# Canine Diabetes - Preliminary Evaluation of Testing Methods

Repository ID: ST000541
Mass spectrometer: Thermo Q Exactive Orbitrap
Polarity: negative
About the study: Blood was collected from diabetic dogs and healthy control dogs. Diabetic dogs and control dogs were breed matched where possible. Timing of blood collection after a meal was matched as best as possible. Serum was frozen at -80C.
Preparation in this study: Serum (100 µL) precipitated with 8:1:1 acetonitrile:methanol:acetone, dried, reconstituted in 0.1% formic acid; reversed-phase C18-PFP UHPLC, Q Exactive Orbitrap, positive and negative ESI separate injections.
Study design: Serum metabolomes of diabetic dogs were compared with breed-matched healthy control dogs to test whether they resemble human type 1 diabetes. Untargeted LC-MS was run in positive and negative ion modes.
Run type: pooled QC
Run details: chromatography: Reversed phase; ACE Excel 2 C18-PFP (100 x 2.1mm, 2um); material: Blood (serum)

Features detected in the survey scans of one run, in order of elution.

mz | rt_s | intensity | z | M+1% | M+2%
90.9802 | 57 | 3.1e4 | - | - | -
195.8109 | 57 | 4.6e4 | - | - | -
258.9153 | 57 | 3.2e4 | - | - | -
118.9656 | 57 | 2.9e4 | - | - | -
144.9229 | 57 | 7.8e4 | - | - | -
197.8078 | 57 | 5.3e4 | - | - | -
152.9784 | 58 | 1.0e5 | - | - | -
160.9178 | 58 | 5.3e4 | - | - | -
156.9626 | 58 | 3.8e4 | - | - | -
92.0066 | 58 | 1.8e5 | - | - | -
89.0749 | 59 | 6.0e4 | - | - | -
88.8994 | 59 | 5.2e4 | - | - | -
89.0756 | 61 | 3.9e4 | - | - | -
289.0295 | 61 | 2.2e5 | 1 | 9 | 13
132.0124 | 61 | 6.3e4 | - | - | -
97.0038 | 61 | 5.4e4 | - | - | -
379.0251 | 62 | 8.6e4 | - | - | -
351.0000 | 62 | 5.3e4 | - | - | -
210.9720 | 62 | 4.7e4 | - | - | -
202.0155 | 62 | 4.8e4 | - | - | -
394.9894 | 62 | 6.2e4 | - | - | -
100.9879 | 62 | 9.6e4 | - | - | -
92.0066 | 63 | 1.9e5 | - | - | -
206.9725 | 63 | 4.1e4 | - | - | -
197.8078 | 65 | 3.1e4 | - | - | -
92.0066 | 65 | 1.9e5 | - | - | -
255.8220 | 65 | 3.1e4 | - | - | -
89.0750 | 66 | 4.9e4 | - | - | -
157.9786 | 66 | 3.3e4 | - | - | -
92.0066 | 66 | 1.8e5 | - | - | -
418.9027 | 67 | 1.4e5 | - | - | -
100.9879 | 67 | 1.1e5 | - | - | -
222.9470 | 67 | 6.8e4 | - | - | -
88.9003 | 67 | 3.8e4 | - | - | -
231.9315 | 67 | 3.4e4 | - | - | -
92.0066 | 68 | 2.1e5 | - | - | -
170.8332 | 68 | 3.2e4 | - | - | -
89.0237 | 68 | 1.1e5 | - | - | -
88.9656 | 69 | 2.2e5 | - | - | -
89.0764 | 69 | 3.4e4 | - | - | -
90.9804 | 69 | 2.9e4 | - | - | -
89.0107 | 69 | 1.8e5 | - | - | -
257.8190 | 69 | 3.4e4 | - | - | -
92.0066 | 70 | 1.9e5 | - | - | -
255.8220 | 70 | 3.4e4 | - | - | -
197.8078 | 71 | 3.6e4 | - | - | -
117.0192 | 73 | 3.4e4 | - | - | -
218.9819 | 73 | 1.3e5 | - | - | -
201.0014 | 73 | 1.1e5 | - | - | -
262.9718 | 73 | 5.7e4 | - | - | -
146.9829 | 73 | 5.6e4 | - | - | -
188.9491 | 73 | 4.7e4 | - | - | -
100.9878 | 73 | 9.7e4 | - | - | -
129.0168 | 73 | 3.9e4 | - | - | -
92.0066 | 73 | 1.9e5 | - | - | -
292.0786 | 74 | 3.1e4 | - | - | -
172.9404 | 74 | 2.1e5 | - | - | -
180.9732 | 74 | 1.6e5 | - | - | -
130.0145 | 74 | 1.3e5 | - | - | -
202.0831 | 74 | 1.1e5 | - | - | -
154.9741 | 74 | 3.3e4 | - | - | -
103.0033 | 74 | 1.1e5 | - | - | -
140.9860 | 74 | 3.1e4 | - | - | -
198.9362 | 74 | 1.5e5 | - | - | -
248.9602 | 75 | 4.5e4 | - | - | -
102.0195 | 75 | 4.3e4 | - | - | -
195.8109 | 75 | 3.1e4 | - | - | -
112.0039 | 75 | 5.2e4 | - | - | -
146.0096 | 75 | 4.6e4 | - | - | -
150.9627 | 76 | 7.8e4 | - | - | -
101.0071 | 76 | 4.3e4 | - | - | -
286.9332 | 76 | 3.3e4 | - | - | -
304.9139 | 76 | 4.6e4 | - | - | -
178.9774 | 77 | 6.8e4 | - | - | -
242.9432 | 77 | 1.3e5 | 1 | 5 | -
121.0295 | 77 | 4.4e4 | - | - | -
89.0767 | 77 | 3.8e4 | - | - | -
175.9592 | 77 | 6.1e4 | - | - | -
172.9701 | 77 | 4.4e4 | - | - | -
149.0090 | 77 | 3.6e4 | - | - | -
328.9074 | 78 | 2.9e4 | - | - | -
158.9785 | 79 | 6.8e4 | - | - | -
92.0066 | 79 | 2.0e5 | - | - | -
240.9104 | 79 | 7.3e4 | - | - | -
424.9198 | 79 | 4.3e4 | - | - | -
86.0072 | 79 | 2.9e4 | - | - | -
231.9552 | 80 | 3.2e4 | - | - | -
89.0767 | 80 | 3.8e4 | - | - | -
88.9010 | 80 | 3.7e4 | - | - | -
115.9989 | 81 | 4.0e4 | - | - | -
138.9647 | 82 | 3.2e4 | - | - | -
216.0308 | 83 | 8.7e4 | - | - | -
128.9804 | 83 | 6.5e4 | - | - | -
278.0012 | 83 | 5.1e4 | - | - | -
334.9204 | 83 | 7.0e4 | - | - | -
201.9685 | 84 | 1.2e5 | - | - | -
100.9879 | 84 | 1.1e5 | - | - | -
92.0066 | 84 | 2.0e5 | - | - | -
88.9007 | 84 | 4.3e4 | - | - | -
84.9903 | 85 | 1.8e5 | - | - | -
238.8915 | 85 | 2.9e4 | - | - | -
88.8992 | 86 | 5.6e4 | - | - | -
89.0766 | 86 | 3.2e4 | - | - | -
94.9803 | 86 | 3.2e4 | - | - | -
178.9489 | 86 | 3.8e4 | - | - | -
152.9584 | 86 | 3.4e4 | - | - | -
254.8843 | 86 | 3.0e4 | - | - | -
312.8950 | 88 | 2.9e4 | - | - | -
92.0066 | 88 | 2.0e5 | - | - | -
176.9616 | 89 | 6.0e4 | - | - | -
88.9008 | 89 | 5.2e4 | - | - | -
202.9693 | 89 | 4.4e4 | - | - | -
330.9229 | 89 | 3.5e4 | - | - | -
92.0066 | 90 | 2.0e5 | - | - | -
216.9298 | 90 | 1.1e5 | - | - | -
92.0066 | 90 | 1.9e5 | - | - | -
147.0297 | 90 | 3.3e4 | - | - | -
530.8798 | 91 | 2.9e4 | - | - | -
88.8993 | 92 | 4.8e4 | - | - | -
90.9800 | 92 | 3.2e4 | - | - | -
92.0066 | 94 | 2.1e5 | - | - | -
178.9576 | 94 | 7.2e4 | - | - | -
168.9991 | 95 | 3.5e4 | - | - | -
215.0045 | 95 | 4.9e4 | - | - | -
138.9647 | 96 | 3.1e4 | - | - | -
92.0066 | 96 | 1.8e5 | - | - | -
196.9205 | 97 | 8.1e4 | - | - | -
246.9704 | 97 | 4.1e4 | - | - | -
248.9601 | 97 | 3.0e4 | - | - | -
374.9125 | 98 | 4.2e4 | - | - | -
312.8950 | 98 | 3.1e4 | - | - | -
92.0066 | 99 | 2.1e5 | - | - | -
307.9288 | 99 | 6.1e4 | - | - | -
89.0766 | 99 | 4.5e4 | - | - | -
197.8078 | 99 | 3.5e4 | - | - | -
90.9800 | 99 | 3.1e4 | - | - | -
90.9803 | 101 | 3.5e4 | - | - | -
92.0066 | 101 | 2.0e5 | - | - | -
88.8995 | 102 | 4.8e4 | - | - | -
89.0752 | 102 | 5.6e4 | - | - | -
268.9525 | 102 | 4.4e4 | - | - | -
208.9467 | 102 | 4.1e4 | - | - | -
352.9308 | 102 | 3.0e4 | - | - | -
257.8191 | 104 | 2.9e4 | - | - | -
117.9863 | 105 | 1.7e5 | - | - | -
90.9809 | 105 | 3.2e4 | - | - | -
263.9392 | 105 | 3.1e4 | - | - | -
186.9647 | 105 | 1.6e5 | - | - | -
134.9938 | 105 | 1.8e5 | - | - | -
312.9423 | 106 | 1.9e5 | - | - | -
255.8220 | 107 | 3.2e4 | - | - | -
164.9568 | 107 | 6.1e4 | - | - | -
117.0193 | 107 | 3.4e4 | - | - | -
91.0268 | 108 | 3.0e4 | - | - | -
89.0752 | 108 | 5.4e4 | - | - | -
224.9626 | 108 | 5.1e4 | - | - | -
157.9786 | 109 | 2.9e4 | - | - | -
115.0036 | 110 | 5.0e4 | - | - | -
144.9773 | 110 | 3.4e4 | - | - | -
144.9918 | 110 | 3.3e4 | - | - | -
88.9662 | 111 | 1.9e5 | - | - | -
386.9486 | 111 | 3.0e4 | - | - | -
322.9706 | 111 | 1.2e5 | - | - | -
324.9793 | 111 | 1.1e5 | - | - | -
430.9386 | 111 | 7.2e4 | - | - | -
118.9873 | 111 | 5.8e4 | - | - | -
91.0258 | 111 | 3.8e4 | - | - | -
120.0019 | 111 | 3.0e4 | - | - | -
414.9742 | 111 | 1.0e5 | - | - | -
232.9878 | 111 | 6.6e4 | - | - | -
304.9727 | 111 | 6.4e4 | - | - | -
342.9592 | 111 | 4.7e4 | - | - | -
294.9932 | 111 | 1.6e5 | - | - | -
290.9451 | 111 | 1.4e5 | - | - | -
309.0171 | 111 | 1.2e5 | - | - | -
248.9786 | 111 | 1.0e5 | - | - | -
330.9922 | 111 | 9.4e4 | - | - | -
334.9354 | 111 | 1.8e5 | - | - | -
280.9896 | 111 | 1.4e5 | - | - | -
442.9769 | 111 | 1.1e5 | - | - | -
458.9467 | 111 | 7.6e4 | - | - | -
324.9318 | 111 | 6.8e4 | - | - | -
421.9979 | 111 | 5.5e4 | - | - | -
510.9884 | 112 | 1.9e5 | - | - | -
90.0179 | 112 | 1.2e5 | - | - | -
517.0067 | 112 | 9.5e4 | - | - | -
428.9871 | 112 | 8.4e4 | - | - | -
176.9357 | 112 | 7.8e4 | - | - | -
89.0108 | 112 | 1.5e5 | - | - | -
620.0418 | 112 | 1.5e5 | - | - | -
412.0501 | 112 | 1.1e5 | - | - | -
93.0075 | 113 | 1.8e5 | - | - | -
641.0219 | 113 | 1.4e5 | - | - | -
882.9274 | 113 | 1.6e5 | - | - | -
827.0284 | 113 | 1.5e5 | - | - | -
615.0259 | 113 | 1.5e5 | - | - | -
437.9673 | 113 | 6.3e4 | - | - | -
130.9984 | 114 | 2.1e5 | - | - | -
100.9878 | 114 | 2.0e5 | - | - | -
412.0511 | 114 | 9.2e4 | - | - | -
192.0949 | 114 | 1.2e5 | - | - | -
89.0421 | 114 | 9.0e4 | - | - | -
134.0365 | 114 | 7.7e4 | - | - | -
636.0080 | 114 | 6.0e4 | - | - | -
435.9581 | 114 | 2.1e5 | - | - | -
442.9842 | 114 | 6.4e4 | - | - | -
833.0491 | 114 | 6.4e4 | - | - | -
88.0114 | 115 | 1.9e5 | - | - | -
130.0226 | 115 | 1.5e5 | - | - | -
87.0049 | 115 | 1.9e5 | - | - | -
218.0161 | 116 | 1.6e5 | - | - | -
650.9730 | 116 | 1.4e5 | - | - | -
176.9350 | 116 | 1.2e5 | - | - | -
437.9677 | 116 | 5.6e4 | - | - | -
625.0560 | 116 | 1.6e5 | - | - | -
189.0038 | 117 | 1.2e5 | - | - | -
252.9471 | 117 | 8.2e4 | - | - | -
293.9971 | 117 | 7.1e4 | - | - | -
304.9728 | 117 | 6.9e4 | - | - | -
232.9881 | 117 | 6.7e4 | - | - | -
334.9349 | 117 | 1.7e5 | - | - | -
330.9919 | 117 | 1.1e5 | - | - | -
458.9470 | 117 | 6.5e4 | - | - | -
180.9991 | 117 | 6.2e4 | - | - | -
265.0266 | 117 | 6.1e4 | - | - | -
510.9887 | 117 | 1.9e5 | 1 | 13 | -
290.9449 | 117 | 1.2e5 | - | - | -
517.0071 | 117 | 9.9e4 | - | - | -
442.9766 | 117 | 9.7e4 | - | - | -
309.0170 | 118 | 2.0e5 | - | - | -
294.9929 | 118 | 1.7e5 | - | - | -
280.9893 | 118 | 1.3e5 | - | - | -
216.0203 | 118 | 7.8e4 | - | - | -
128.0351 | 118 | 5.3e4 | - | - | -
318.9617 | 118 | 2.3e5 | - | - | -
248.9786 | 118 | 1.4e5 | - | - | -
144.9775 | 118 | 4.8e4 | - | - | -
238.8921 | 118 | 4.1e4 | - | - | -
428.0144 | 118 | 3.9e4 | - | - | -
264.9430 | 118 | 3.8e4 | - | - | -
322.9707 | 118 | 1.3e5 | - | - | -
324.9794 | 118 | 1.3e5 | - | - | -
414.9748 | 118 | 1.1e5 | - | - | -
342.9590 | 118 | 5.8e4 | - | - | -
349.0024 | 118 | 5.3e4 | - | - | -
170.9607 | 118 | 3.1e4 | - | - | -
250.9751 | 118 | 3.2e4 | - | - | -
179.9871 | 118 | 2.9e4 | - | - | -
191.0926 | 119 | 1.2e5 | - | - | -
90.9799 | 119 | 3.4e4 | - | - | -
88.9009 | 119 | 2.9e4 | - | - | -
430.9385 | 119 | 6.9e4 | - | - | -
278.9796 | 119 | 5.7e4 | - | - | -
424.9269 | 119 | 3.1e4 | - | - | -
121.0295 | 119 | 4.9e4 | - | - | -
386.9489 | 119 | 3.5e4 | - | - | -
118.9922 | 119 | 3.0e4 | - | - | -
130.0145 | 120 | 4.9e4 | - | - | -
100.9878 | 120 | 1.3e5 | - | - | -
146.0094 | 120 | 3.1e4 | - | - | -
190.9513 | 121 | 3.1e4 | - | - | -
208.9372 | 121 | 4.5e4 | - | - | -
117.0192 | 122 | 4.7e4 | - | - | -
166.9243 | 122 | 5.6e4 | - | - | -
330.9230 | 122 | 3.3e4 | - | - | -
232.9025 | 123 | 2.2e5 | - | - | -
92.0066 | 123 | 2.0e5 | - | - | -
89.0768 | 123 | 4.8e4 | - | - | -
102.0195 | 124 | 3.3e4 | - | - | -
164.9271 | 124 | 1.6e5 | - | - | -
92.0066 | 124 | 2.0e5 | - | - | -
231.9782 | 125 | 3.3e4 | - | - | -
246.9706 | 125 | 3.2e4 | - | - | -
144.9228 | 125 | 6.7e4 | - | - | -
255.8219 | 125 | 3.5e4 | - | - | -
148.9437 | 125 | 3.9e4 | - | - | -
101.0071 | 126 | 3.1e4 | - | - | -
88.8992 | 126 | 8.1e4 | - | - | -
328.9074 | 126 | 2.9e4 | - | - | -
89.0749 | 126 | 8.0e4 | - | - | -
92.0066 | 127 | 2.0e5 | - | - | -
88.9013 | 127 | 3.3e4 | - | - | -
221.9407 | 127 | 6.4e4 | - | - | -
204.9794 | 128 | 9.3e4 | - | - | -
208.9167 | 128 | 4.7e4 | - | - | -
232.9744 | 128 | 1.1e5 | - | - | -
344.8794 | 128 | 4.8e4 | - | - | -
136.9322 | 129 | 3.2e4 | - | - | -
78.9586 | 129 | 2.9e4 | - | - | -
374.9126 | 130 | 3.8e4 | - | - | -
203.9830 | 130 | 2.9e4 | - | - | -
92.0066 | 130 | 1.9e5 | - | - | -
257.8190 | 130 | 3.5e4 | - | - | -
255.8220 | 130 | 2.9e4 | - | - | -
132.9950 | 130 | 6.2e4 | - | - | -
424.9200 | 130 | 3.7e4 | - | - | -
170.9415 | 130 | 3.5e4 | - | - | -
197.8076 | 130 | 3.3e4 | - | - | -
112.0039 | 131 | 3.0e4 | - | - | -
148.0251 | 131 | 2.9e4 | - | - | -
89.0747 | 131 | 6.2e4 | - | - | -
132.8678 | 131 | 5.0e4 | - | - | -
92.0066 | 132 | 2.1e5 | - | - | -
89.0109 | 132 | 1.7e5 | - | - | -
88.8994 | 132 | 7.8e4 | - | - | -
160.9178 | 132 | 5.2e4 | - | - | -
164.8360 | 132 | 5.3e4 | - | - | -
90.9808 | 132 | 3.2e4 | - | - | -
102.9486 | 132 | 3.1e4 | - | - | -
97.0038 | 133 | 3.0e4 | - | - | -
92.0250 | 133 | 3.8e4 | - | - | -
82.9538 | 133 | 3.2e4 | - | - | -
310.9315 | 133 | 3.2e4 | - | - | -
130.0872 | 133 | 3.1e4 | - | - | -
84.9903 | 133 | 2.1e5 | - | - | -
147.0297 | 133 | 5.3e4 | - | - | -
148.9912 | 133 | 3.3e4 | - | - | -
77.0060 | 134 | 1.2e5 | - | - | -
199.0279 | 134 | 5.8e4 | - | - | -
118.9923 | 134 | 3.4e4 | - | - | -
198.9362 | 134 | 1.7e5 | - | - | -
163.0070 | 134 | 1.1e5 | - | - | -
304.9138 | 134 | 5.4e4 | - | - | -
170.9416 | 134 | 4.0e4 | - | - | -
286.9331 | 134 | 3.9e4 | - | - | -
188.9992 | 134 | 3.3e4 | - | - | -
237.0244 | 134 | 3.1e4 | - | - | -
276.9996 | 134 | 2.2e5 | 1 | 10 | -
149.0090 | 134 | 1.6e5 | - | - | -
138.9706 | 134 | 1.5e5 | - | - | -
168.9812 | 134 | 1.4e5 | - | - | -
240.9277 | 134 | 1.2e5 | - | - | -
178.9773 | 134 | 1.2e5 | - | - | -
194.9271 | 134 | 1.1e5 | - | - | -
179.0017 | 134 | 1.1e5 | - | - | -
202.9997 | 134 | 1.0e5 | - | - | -
287.0625 | 134 | 9.7e4 | 1 | 10 | -
82.9713 | 134 | 9.3e4 | - | - | -
193.0170 | 134 | 9.0e4 | - | - | -
125.9503 | 134 | 8.6e4 | - | - | -
94.9803 | 134 | 8.3e4 | - | - | -
246.9890 | 134 | 7.3e4 | - | - | -
338.9699 | 134 | 7.1e4 | - | - | -
257.0520 | 134 | 6.8e4 | - | - | -
382.9598 | 134 | 6.1e4 | - | - | -
277.0334 | 134 | 5.9e4 | - | - | -
237.0014 | 134 | 5.7e4 | - | - | -
331.0524 | 134 | 4.2e4 | - | - | -
150.9828 | 134 | 3.8e4 | - | - | -
98.9555 | 134 | 3.0e4 | - | - | -
308.9150 | 134 | 3.0e4 | - | - | -
264.9695 | 134 | 2.9e4 | - | - | -
120.9966 | 134 | 1.2e5 | - | - | -
209.0130 | 134 | 1.1e5 | - | - | -
294.9801 | 134 | 8.3e4 | - | - | -
224.9626 | 134 | 6.4e4 | - | - | -
206.9723 | 134 | 6.0e4 | - | - | -
92.9743 | 134 | 5.7e4 | - | - | -
91.0218 | 134 | 5.1e4 | - | - | -
247.0233 | 134 | 3.5e4 | - | - | -
118.9807 | 134 | 3.2e4 | - | - | -
119.0172 | 134 | 2.9e4 | - | - | -
320.8860 | 134 | 2.9e4 | - | - | -
122.9757 | 135 | 2.3e5 | - | - | -
88.8995 | 135 | 5.7e4 | - | - | -
90.9857 | 135 | 4.3e4 | - | - | -
147.0121 | 135 | 4.1e4 | - | - | -
154.9741 | 135 | 3.9e4 | - | - | -
258.9155 | 135 | 3.7e4 | - | - | -
96.0087 | 135 | 3.7e4 | - | - | -
243.0366 | 135 | 3.0e4 | - | - | -
140.9861 | 135 | 7.1e4 | - | - | -
89.0766 | 135 | 4.3e4 | - | - | -
231.8945 | 135 | 4.2e4 | - | - | -
140.9685 | 135 | 4.0e4 | - | - | -
144.9917 | 135 | 3.0e4 | - | - | -
105.0190 | 135 | 9.6e4 | - | - | -
103.0033 | 135 | 7.8e4 | - | - | -
91.0260 | 135 | 3.4e4 | - | - | -
152.9862 | 135 | 4.1e4 | - | - | -
256.0212 | 135 | 3.3e4 | - | - | -
231.9316 | 135 | 3.0e4 | - | - | -
89.0237 | 135 | 1.4e5 | - | - | -
204.9856 | 135 | 5.1e4 | - | - | -
211.0020 | 135 | 4.7e4 | - | - | -
99.0084 | 135 | 3.9e4 | - | - | -
76.0389 | 136 | 1.8e5 | - | - | -
123.0371 | 136 | 6.4e4 | - | - | -
189.0200 | 136 | 1.1e5 | - | - | -
103.0221 | 136 | 6.5e4 | - | - | -
120.0294 | 136 | 2.0e5 | - | - | -
90.9800 | 136 | 3.4e4 | - | - | -
103.0399 | 137 | 3.5e4 | - | - | -
178.9576 | 137 | 8.0e4 | - | - | -
189.9992 | 137 | 3.7e4 | - | - | -
143.0145 | 137 | 3.6e4 | - | - | -
227.0202 | 137 | 3.0e4 | - | - | -
115.9989 | 137 | 3.0e4 | - | - | -
89.0748 | 138 | 6.8e4 | - | - | -
88.8995 | 138 | 5.7e4 | - | - | -
